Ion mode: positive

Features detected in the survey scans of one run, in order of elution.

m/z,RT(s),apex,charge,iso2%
993.125,379,1.6e4,1,-
499.474,379,1.5e4,-,-
374.189,379,1.4e4,2,-
499.581,379,1.2e4,-,-
297.149,379,1.1e4,2,-
522.801,379,9.4e3,1,-
485.779,379,8.8e3,-,-
342.336,379,8.7e3,1,-
351.532,379,8.5e3,-,-
771.963,379,8.3e3,2,-
981.631,379,6.5e3,2,-
773.960,379,6.2e3,2,-
336.222,379,6.1e3,-,-
298.145,379,5.7e3,-,-
500.981,379,4.7e3,-,-
992.241,379,4.4e3,-,-
200.975,379,4.3e3,-,-
754.993,379,3.6e4,2,-
765.978,379,3.3e4,2,-
267.943,379,3.0e4,-,-
269.647,379,2.3e4,2,-
525.300,379,1.8e4,2,-
177.957,379,1.8e4,-,-
994.671,379,1.6e4,-,-
534.790,379,1.1e4,1,-
521.638,379,9.8e3,3,-
603.411,379,8.1e3,-,-
763.263,379,7.8e3,2,-
772.466,379,7.4e3,2,-
140.543,379,6.6e3,-,-
516.050,379,5.7e3,-,-
730.408,379,5.6e3,1,-
681.758,379,4.6e3,3,-
754.985,379,3.4e4,2,-
444.368,379,2.5e4,1,-
564.315,379,2.4e4,1,-
269.163,379,1.6e4,-,-
565.783,379,1.2e4,-,-
522.793,379,1.1e4,-,-
805.462,379,1.1e4,2,-
543.274,379,8.6e3,2,-
557.291,379,8.1e3,-,-
159.947,379,7.7e3,-,-
997.674,379,7.6e3,1,-
291.616,379,6.7e3,-,-
796.974,379,5.9e3,-,-
314.028,379,5.4e3,-,-
296.056,379,5.1e3,-,-
552.262,379,4.2e3,-,-
326.108,379,4.0e3,2,-
516.645,379,3.8e3,3,-
502.287,380,2.6e4,-,-
518.732,380,1.9e4,-,-
351.202,380,1.4e4,-,-
557.800,380,1.4e4,2,-
598.279,380,1.2e4,1,-
553.796,380,8.8e3,-,-
564.772,380,5.3e3,-,-
351.868,380,5.2e3,-,-
765.985,380,3.2e4,2,-
797.475,380,1.5e4,2,-
775.985,380,1.2e4,2,-
318.621,380,9.6e3,-,-
788.982,380,7.1e3,1,-
528.321,380,3.5e4,2,-
301.635,380,1.7e4,2,-
240.099,380,9.9e3,-,-
595.273,380,9.2e3,1,-
602.272,380,7.7e3,-,-
664.238,380,4.4e3,-,-
768.003,380,4.2e3,-,-
779.488,380,3.8e3,-,-
559.388,381,1.2e4,-,-
318.117,381,1.0e4,-,-
586.303,381,6.7e3,1,-
521.332,381,5.6e3,-,-
603.299,381,1.8e4,-,-
299.171,381,5.3e3,-,-
618.249,381,4.9e3,-,-
619.259,381,4.6e3,-,-
576.656,381,4.5e3,-,-
281.158,381,2.1e4,-,-
522.589,381,1.8e4,-,-
555.293,381,1.2e4,-,-
559.383,381,1.2e4,-,-
272.666,381,8.6e3,2,-
306.128,381,8.4e3,2,-
570.352,381,7.2e3,1,-
604.435,381,6.1e3,-,-
163.075,381,5.7e3,-,-
435.303,381,5.5e3,-,-
400.705,381,3.6e4,1,-
400.809,381,1.3e4,-,-
606.308,381,1.3e4,1,-
560.412,381,1.1e4,1,-
306.131,381,8.1e3,-,-
553.312,381,6.8e3,-,-
341.267,381,5.4e3,-,-
504.346,381,4.0e3,-,-
388.215,381,4.0e3,-,-
399.252,382,2.5e4,-,-
422.324,382,2.5e4,1,-
532.619,382,7.9e3,-,-
363.248,382,5.4e3,-,-
147.035,382,4.1e3,-,-
517.397,382,4.0e3,-,-
516.385,382,1.6e4,-,-
611.250,382,9.4e3,-,-
488.584,382,6.2e3,-,-
315.184,382,4.8e3,-,-
521.786,382,3.8e3,-,-
471.331,382,2.7e4,-,-
595.282,382,7.3e3,-,-
405.467,382,6.0e3,-,-
472.361,383,2.7e4,-,-
271.154,383,1.1e4,1,-
123.040,383,9.5e3,-,-
356.278,383,5.9e3,-,-
465.261,383,5.9e3,1,-
315.179,383,5.1e3,-,-
198.938,383,4.5e3,-,-
408.291,383,4.3e3,-,-
383.279,383,2.6e4,-,-
473.267,383,2.8e4,1,-
97.992,383,2.5e4,-,-
337.274,383,2.5e4,1,-
214.918,383,2.5e4,-,-
428.334,383,2.3e4,1,-
317.210,383,1.8e4,-,-
547.235,383,1.7e4,1,-
531.269,383,1.6e4,-,-
90.507,383,1.5e4,-,-
384.307,383,1.1e4,-,-
112.978,383,8.7e3,-,-
184.003,383,7.5e3,-,-
255.945,383,7.2e3,-,-
91.505,383,6.1e3,-,-
239.966,383,5.3e3,1,-
158.961,383,4.3e3,-,-
73.532,383,3.9e3,-,-
143.996,384,1.2e4,-,-
167.013,384,8.2e3,-,-
510.354,384,7.5e3,1,-
156.041,384,6.7e3,-,-
128.019,384,6.1e3,-,-
327.249,384,5.7e3,-,-
274.121,384,4.8e3,-,-
491.277,384,4.5e3,-,-
437.199,384,4.2e3,-,-
134.117,384,4.2e3,-,-
84.960,384,2.1e4,-,-
142.976,384,2.0e4,-,-
110.008,384,1.2e4,-,-
61.008,384,7.0e3,-,-
570.343,384,6.7e3,-,-
125.085,384,4.6e3,-,-
185.115,384,4.4e3,-,-
184.985,384,4.2e3,-,-
124.087,384,3.0e4,-,-
81.521,384,2.0e4,-,-
225.911,384,5.6e3,-,-
99.513,384,4.9e3,-,-
82.015,384,4.7e3,-,-
303.231,384,4.7e3,-,-
98.961,385,1.0e4,-,-
507.296,385,7.7e3,2,-
603.529,385,3.8e3,-,-
279.092,385,1.1e4,1,-
301.077,385,3.8e3,-,-
284.330,385,2.2e4,1,-
782.565,385,9.3e3,1,-
564.259,385,4.8e3,-,-
808.582,385,4.1e3,-,-
629.314,386,1.4e4,1,-
301.607,386,1.0e4,2,-
581.252,386,7.2e3,-,-
586.242,386,5.8e3,-,-
470.387,386,5.5e3,-,-
287.609,386,4.2e3,-,-
366.173,386,4.1e3,2,-
498.236,386,2.7e4,-,-
518.761,386,1.3e4,-,-
278.604,386,1.2e4,-,-
268.633,386,9.3e3,-,-
261.630,386,4.2e3,-,-
527.243,386,3.9e3,2,-
459.245,386,3.4e4,-,-
251.645,386,3.3e4,-,-
544.576,386,2.9e4,-,-
457.203,386,2.5e4,-,-
491.290,386,1.6e4,2,-
481.930,386,1.5e4,-,-
536.230,386,1.2e4,1,38
498.763,386,9.4e3,-,-
502.519,386,8.9e3,-,-
490.269,386,7.2e3,2,-
738.410,386,6.9e3,-,-
258.607,386,6.1e3,-,-
528.363,386,4.8e3,-,-
308.295,386,3.2e4,1,-
